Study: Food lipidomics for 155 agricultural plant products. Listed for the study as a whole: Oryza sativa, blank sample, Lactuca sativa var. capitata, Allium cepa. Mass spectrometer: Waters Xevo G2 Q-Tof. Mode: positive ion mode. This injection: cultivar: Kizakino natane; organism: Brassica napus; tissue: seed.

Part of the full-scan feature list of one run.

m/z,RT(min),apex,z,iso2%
103.9575,3.18,5.0e2,-,-
209.0819,3.20,1.3e3,-,-
478.3502,3.20,5.8e2,-,-
113.1338,3.20,5.7e2,-,-
191.0716,3.20,4.8e2,-,-
787.5683,3.20,4.3e2,-,-
259.1937,3.20,4.2e2,-,-
803.5397,3.21,1.4e3,-,-
479.3529,3.21,3.5e2,-,-
394.2868,3.22,1.1e3,-,-
102.0929,3.22,5.5e2,-,-
127.1139,3.22,4.8e2,-,-
714.5160,3.22,4.3e2,-,-
267.1435,3.22,4.1e2,-,-
228.1921,3.23,1.5e3,-,-
436.3436,3.23,1.2e3,-,-
280.1613,3.23,1.2e3,-,-
388.3399,3.23,1.2e3,-,-
397.2901,3.23,1.1e3,-,-
338.3437,3.23,5.6e2,-,-
427.3800,3.23,4.4e2,-,-
592.4580,3.24,8.4e2,-,-
524.3903,3.25,1.2e3,-,-
425.3767,3.25,4.1e2,-,-
388.3433,3.26,9.6e2,-,-
592.4511,3.27,1.3e3,-,-
597.4151,3.27,1.1e3,1,-
402.3534,3.27,4.5e2,-,-
105.9535,3.27,3.6e2,-,-
338.3482,3.28,5.3e2,-,-
312.3276,3.28,3.8e2,-,-
163.1319,3.28,3.5e2,-,-
139.0430,3.29,4.4e2,-,-
193.1412,3.30,5.9e2,-,-
673.4921,3.30,5.3e2,-,-
237.1633,3.30,4.5e2,-,-
207.1610,3.30,4.4e2,-,-
103.1091,3.30,4.4e2,-,-
185.1176,3.30,3.6e2,-,-
114.0890,3.32,1.5e3,-,-
